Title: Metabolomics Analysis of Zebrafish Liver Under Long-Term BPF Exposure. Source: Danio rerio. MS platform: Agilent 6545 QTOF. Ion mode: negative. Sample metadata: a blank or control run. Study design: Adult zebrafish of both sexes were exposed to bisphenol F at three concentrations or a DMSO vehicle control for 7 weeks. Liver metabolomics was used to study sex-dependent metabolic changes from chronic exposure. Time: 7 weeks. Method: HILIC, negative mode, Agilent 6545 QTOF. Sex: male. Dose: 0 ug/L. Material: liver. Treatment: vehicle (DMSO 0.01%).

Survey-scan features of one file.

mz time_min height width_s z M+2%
560.9 5.82 3.6e2 66 - -
245.0 5.83 1.9e3 8 - -
283.3 5.85 6.9e2 27 - -
191.0 5.85 6.5e2 71 - -
311.2 5.85 4.1e2 15 - -
210.9 5.85 3.1e2 17 - -
173.0 5.87 3.4e2 18 - -
317.0 5.88 3.4e2 11 - -
215.1 5.90 5.0e2 35 - -
157.1 5.90 4.3e2 102 - -
89.0 5.92 5.1e3 8 - -
361.0 5.92 1.4e3 13 - -
299.0 5.92 5.0e2 12 - -
239.0 5.92 4.7e2 14 - -
349.2 5.92 4.7e2 9 - -
87.0 5.92 3.5e2 33 - -
201.0 5.92 3.0e2 24 - -
179.1 5.93 6.5e3 12 1 -
359.1 5.93 1.6e3 10 - -
161.0 5.93 1.6e3 18 - -
215.0 5.93 1.6e3 17 - -
113.0 5.93 1.5e3 17 - -
217.0 5.93 5.2e2 25 - -
195.1 5.95 1.9e3 10 - -
71.0 5.95 1.3e3 18 - -
101.0 5.95 1.2e3 20 - -
157.1 5.95 3.6e2 108 - -
149.0 5.96 3.1e2 5 - -
311.1 6.00 5.0e2 60 - -
298.1 6.01 4.7e3 6 - -
310.1 6.01 6.2e2 6 - -
187.1 6.01 3.4e2 11 - -
118.1 6.03 1.1e4 8 1 -
165.0 6.03 7.5e2 17 - -
383.1 6.03 3.3e2 5 - -
74.0 6.03 3.0e2 4 - -
173.0 6.05 8.4e3 22 - -
292.0 6.05 4.1e3 7 1 -
130.1 6.05 1.9e3 7 - -
154.9 6.05 1.4e3 23 - -
232.9 6.05 1.3e3 22 - -
370.0 6.05 4.4e2 5 - -
88.0 6.06 2.7e3 8 - -
376.0 6.10 1.0e3 4 - -
165.0 6.10 8.7e2 5 - -
293.2 6.10 3.9e2 11 - -
299.0 6.11 9.0e2 7 - -
300.0 6.11 8.7e2 6 - -
124.0 6.16 1.1e5 5 - -
318.1 6.18 9.3e2 8 - -
249.0 6.21 8.4e3 11 1 8
126.0 6.21 3.6e3 14 - -
999.1 6.21 3.1e2 6 - -
80.0 6.23 2.9e3 14 1 -
125.0 6.23 2.4e3 14 - -
874.1 6.23 6.0e2 9 - -
749.1 6.23 4.9e2 10 - -
499.1 6.25 7.1e2 12 - -
624.1 6.25 5.5e2 12 - -
87.0 6.25 3.5e2 11 - -
215.1 6.30 3.1e2 14 - -
401.9 6.33 3.0e2 6 - -
298.0 6.35 6.7e3 10 - -
271.0 6.35 7.3e2 7 - -
376.0 6.36 1.1e3 9 - -
103.0 6.36 4.6e2 9 - -
808.1 6.36 4.1e2 6 - -
208.9 6.41 5.6e2 32 - -
143.1 6.41 3.4e2 11 - -
85.0 6.41 3.3e2 28 - -
154.1 6.45 1.6e3 23 - -
167.0 6.45 3.1e2 6 - -
319.0 6.46 3.0e3 8 1 -
127.1 6.46 4.2e2 5 - -
145.1 6.48 1.2e4 8 1 -
313.1 6.48 6.4e2 6 - -
173.0 6.48 3.2e2 15 - -
91.0 6.51 1.6e3 4 - -
195.1 6.51 1.2e3 19 - -
293.2 6.55 4.8e2 30 - -
205.0 6.55 4.5e2 8 - -
131.0 6.58 2.6e3 8 - -
154.9 6.58 1.6e3 28 - -
91.0 6.58 1.5e3 5 - -
232.9 6.60 1.6e3 27 - -
305.0 6.60 7.1e2 8 - -
143.1 6.61 3.4e2 20 - -
173.0 6.63 9.5e3 28 1 -
310.9 6.64 5.4e2 26 - -
179.1 6.64 4.2e2 18 - -
292.9 6.66 4.5e2 32 - -
87.0 6.66 4.1e2 13 - -
91.0 6.68 1.8e3 4 - -
191.0 6.68 1.3e3 19 - -
104.0 6.69 1.5e3 9 - -
129.0 6.69 6.3e2 18 - -
278.0 6.69 5.9e2 8 - -
173.0 6.69 4.3e2 12 - -
233.9 6.69 3.2e2 14 - -
161.0 6.71 1.4e3 21 - -
175.0 6.71 7.9e2 28 - -
173.0 6.74 4.3e2 15 - -
346.1 6.76 2.7e3 7 - -
209.0 6.76 4.9e2 19 - -
194.9 6.79 1.3e3 114 - -
266.9 6.79 7.3e2 5 - -
121.0 6.79 3.7e2 7 - -
87.0 6.79 3.3e2 14 - -
111.0 6.81 1.0e3 6 - -
79.0 6.81 5.9e2 8 - -
189.0 6.81 5.6e2 6 - -
341.1 6.81 4.6e2 21 - -
306.1 6.83 1.5e4 8 1 4
488.2 6.86 1.4e3 7 - -
214.0 6.86 5.4e2 10 - -
85.0 6.86 3.7e2 12 - -
146.0 6.89 2.9e4 8 1 -
662.1 6.89 1.6e3 8 1 -
128.0 6.89 6.6e2 9 - -
540.1 6.89 5.7e2 6 - -
320.0 6.91 2.2e3 9 1 -
102.1 6.91 1.3e3 8 - -
398.0 6.93 3.5e2 5 - -
292.9 6.94 3.8e2 30 - -
159.0 6.94 3.7e2 5 - -
174.0 6.98 2.3e3 7 - -
91.0 6.98 1.7e3 5 - -
121.0 6.98 3.2e2 33 - -
91.0 7.04 1.6e3 6 - -
88.0 7.04 5.9e2 10 - -
132.0 7.06 1.2e4 9 - -
179.1 7.08 8.3e2 9 - -
103.0 7.13 8.9e2 17 - -
244.1 7.13 4.6e2 6 - -
168.0 7.14 3.6e2 6 - -
85.0 7.14 3.5e2 23 - -
232.9 7.16 1.3e3 30 - -
117.0 7.16 1.0e3 8 - -
166.1 7.16 5.4e2 66 - -
173.0 7.18 8.2e3 30 - -
154.9 7.21 1.5e3 30 - -
171.0 7.21 9.0e2 7 - -
147.0 7.24 1.6e3 11 - -
84.0 7.26 6.2e3 500 - -
193.0 7.26 4.4e2 16 - -
145.0 7.27 3.4e3 9 - -
101.0 7.27 9.0e2 8 - -
323.0 7.27 4.8e2 7 - -
174.0 7.31 9.2e2 28 - -
341.1 7.31 6.6e2 19 - -
310.9 7.31 4.3e2 35 - -
293.2 7.31 4.2e2 30 - -
116.9 7.32 1.0e3 81 - -
143.1 7.32 3.3e2 27 - -
165.0 7.32 2.9e2 10 - -
173.0 7.34 3.8e2 22 - -
606.1 7.39 1.7e3 8 1 -
91.0 7.39 1.6e3 19 - -
503.2 7.42 1.2e3 15 1 -
347.0 7.44 2.6e3 8 - -
426.0 7.44 1.2e3 9 - -
87.0 7.44 2.9e2 10 - -
425.0 7.46 4.2e2 6 - -
229.0 7.47 5.1e2 7 - -
115.1 7.47 4.1e2 100 - -
293.2 7.47 3.3e2 10 - -
85.0 7.49 3.4e2 21 - -
91.0 7.59 1.6e3 11 - -
237.0 7.59 1.2e3 15 - -
89.0 7.59 4.6e2 11 - -
135.0 7.59 4.2e2 4 - -
97.0 7.61 1.8e3 5 - -
124.0 7.61 5.9e2 12 - -
106.0 7.61 3.3e2 20 - -
279.9 7.61 3.2e2 4 - -
202.0 7.62 6.4e2 8 - -
133.0 7.64 6.2e4 13 1 2
115.0 7.64 2.8e3 14 - -
307.0 7.64 3.5e2 10 - -
153.0 7.66 1.3e3 9 - -
97.0 7.67 2.1e3 16 - -
79.0 7.67 8.2e2 14 - -
207.0 7.67 7.1e2 9 - -
71.0 7.67 4.7e2 16 - -
315.0 7.67 4.0e2 12 - -
174.9 7.71 9.0e2 16 - -
252.9 7.72 7.2e2 16 - -
330.9 7.72 3.2e2 15 - -
259.0 7.74 4.4e2 11 - -
143.1 7.74 3.0e2 30 - -
163.0 7.81 5.3e2 22 - -
157.1 7.82 3.1e2 16 - -
565.0 7.86 1.0e3 9 - -
221.1 7.86 4.5e2 5 - -
289.0 7.86 4.0e2 4 - -
91.0 7.87 1.6e3 18 - -
665.2 7.90 7.3e2 16 - -
174.0 7.92 4.1e2 25 - -
169.0 7.94 2.3e3 8 - -
91.0 7.94 1.4e3 9 - -
293.2 7.97 3.9e2 26 - -
173.0 8.02 4.1e3 26 - -
154.9 8.02 8.0e2 22 - -
232.9 8.02 6.5e2 23 - -
506.0 8.02 6.4e2 20 - -
259.0 8.10 6.1e2 7 - -
91.0 8.19 1.5e3 9 - -
97.0 8.24 2.2e3 15 - -
91.0 8.27 1.4e3 21 - -
119.0 8.30 1.4e3 12 - -
89.0 8.37 3.6e2 16 - -
167.0 8.37 3.0e2 8 - -
157.1 8.37 3.0e2 18 - -
85.0 8.37 3.0e2 23 - -
101.0 8.45 3.8e3 19 - -
138.9 8.45 6.1e2 15 - -
198.9 8.47 3.7e2 4 - -
117.0 8.49 6.8e3 9 - -
161.0 8.49 2.5e3 11 - -
73.0 8.49 2.3e3 9 - -
182.9 8.49 6.1e2 13 - -
101.0 8.62 6.7e3 17 - -
123.0 8.62 8.7e2 13 - -
167.0 8.63 6.0e2 15 - -
91.0 8.67 1.4e3 8 - -
145.0 8.67 1.3e3 17 - -
188.9 8.67 3.4e2 21 - -
91.0 8.75 1.4e3 5 - -
166.1 8.80 3.1e2 7 - -
194.9 8.83 8.2e2 61 - -
579.0 8.90 3.2e2 4 - -
145.1 8.95 4.0e2 9 - -
166.1 8.97 3.1e2 19 - -
173.1 9.02 3.3e2 5 - -
339.9 9.21 3.2e2 12 - -
91.0 9.28 1.5e3 32 - -
133.0 9.31 4.2e2 63 - -
97.0 9.33 4.6e2 60 - -
339.9 9.45 3.3e2 5 - -
115.1 9.75 3.2e2 11 - -
97.0 9.81 5.2e2 43 - -
143.1 9.83 2.9e2 7 - -
133.0 10.01 3.0e2 6 - -
115.1 10.09 3.3e2 15 - -
115.1 10.51 3.5e2 45 - -
105.9 10.64 5.4e2 313 - -
173.0 10.76 4.8e3 236 - -
232.9 10.96 8.3e2 194 - -
174.0 10.96 5.8e2 205 - -
154.9 11.01 1.0e3 198 - -
97.0 11.01 5.5e2 78 - -
116.9 11.50 3.5e2 9 - -
97.0 11.59 4.9e2 16 - -
97.0 11.80 4.4e2 24 - -
250.0 12.03 2.9e2 10 - -
97.0 12.05 4.1e2 6 - -
115.1 12.05 2.9e2 9 - -
143.1 12.13 2.9e2 10 - -
97.0 12.30 3.7e2 11 - -
156.9 12.35 3.2e2 6 - -
97.0 12.46 4.7e2 81 - -
293.2 12.71 3.7e2 132 - -
191.0 13.87 1.1e3 50 - -
97.0 13.89 1.3e3 70 - -
133.0 13.89 3.0e2 11 - -
156.9 13.96 5.3e2 169 - -
175.0 13.99 3.4e3 180 - -
293.2 14.11 2.9e2 8 - -
97.0 14.65 2.9e2 11 - -
77.0 15.95 5.5e2 71 - -
293.2 15.96 5.4e2 14 - -
173.0 16.01 5.2e3 9 - -
337.9 16.01 2.6e3 5 - -
91.0 16.01 1.7e3 403 - -
233.0 16.01 7.5e2 12 - -
83.0 16.01 7.4e2 11 - -
249.0 16.03 5.0e4 5 - -
119.0 16.08 4.0e4 17 1 -
966.0 16.08 6.2e3 12 1 -
196.0 16.08 3.5e2 42 - -
265.0 16.13 2.9e2 7 - -
183.0 16.15 3.0e2 10 - -
246.0 16.26 3.2e2 27 - -
415.0 16.28 3.3e2 11 - -
325.0 16.40 2.9e2 7 - -
265.0 16.41 3.2e2 10 - -
491.0 16.46 3.2e2 26 - -
246.0 16.81 3.3e2 17 - -
445.0 16.86 3.6e2 60 - -
103.0 16.98 4.1e2 41 - -
119.0 17.03 1.4e4 6 - -
325.0 17.15 3.1e2 29 - -
119.0 17.23 1.4e4 10 - -
491.0 17.48 3.1e2 6 - -
103.0 17.76 3.2e2 12 - -
196.0 17.86 3.4e2 47 - -
119.0 17.88 1.3e4 30 - -
183.0 17.93 3.0e2 11 - -
265.0 17.98 3.1e2 13 - -
281.0 18.15 3.1e2 45 - -
119.0 18.38 1.3e4 25 - -
246.0 18.38 3.2e2 17 - -
95.0 18.67 3.3e2 10 - -
119.0 18.77 1.2e4 10 - -
196.0 18.77 3.1e2 17 - -
103.0 18.78 3.4e2 48 - -
119.0 18.95 1.2e4 8 - -
281.0 18.97 3.4e2 20 - -
196.0 19.20 3.3e2 13 - -
119.0 19.42 1.2e4 25 - -
119.0 19.60 1.2e4 11 - -
85.0 19.62 3.7e2 56 - -
119.0 19.65 1.2e4 9 - -
281.0 19.65 3.0e2 43 - -
246.0 19.67 2.9e2 13 - -
119.0 19.83 1.2e4 9 - -
119.0 19.97 1.3e4 13 - -
196.0 20.12 3.4e2 24 - -
119.0 20.22 1.2e4 6 - -
95.0 20.27 3.2e2 12 - -
119.0 20.33 1.2e4 18 - -
196.0 20.35 3.0e2 5 - -
103.0 20.50 3.1e2 11 - -
85.0 20.57 4.0e2 58 - -
119.0 20.58 1.2e4 6 - -
196.0 20.80 3.6e2 7 - -
95.0 20.87 3.1e2 11 - -
196.0 20.98 3.1e2 21 - -
281.0 21.02 3.3e2 51 - -
119.0 21.32 1.2e4 13 - -
281.0 21.35 3.4e2 15 - -
491.0 21.43 3.5e2 54 - -
103.0 21.45 3.6e2 33 - -
119.0 21.60 1.2e4 13 - -
103.0 21.87 3.3e2 15 - -
119.0 21.94 1.2e4 14 - -
491.0 21.94 3.2e2 24 - -
196.0 22.09 3.4e2 43 - -
103.0 22.14 4.0e2 6 - -
119.0 22.45 1.2e4 26 - -
491.0 22.45 3.4e2 70 - -
196.0 22.49 3.2e2 21 - -
85.0 22.49 3.0e2 35 - -
281.0 22.69 3.2e2 13 - -
957.0 22.69 3.0e2 9 - -
95.0 22.74 2.9e2 9 - -
119.0 22.77 1.2e4 8 - -
85.0 22.79 3.6e2 15 - -
119.0 22.90 1.2e4 10 - -
325.0 22.99 3.4e2 19 - -
119.0 23.05 1.3e4 6 - -
119.0 23.24 1.2e4 12 - -
281.0 23.32 3.4e2 27 - -
119.0 23.42 1.2e4 8 - -
95.0 23.45 3.2e2 52 - -
119.0 23.49 1.1e4 6 - -
119.0 23.59 1.2e4 6 - -
281.0 23.72 3.1e2 18 - -
119.0 23.79 1.2e4 15 - -
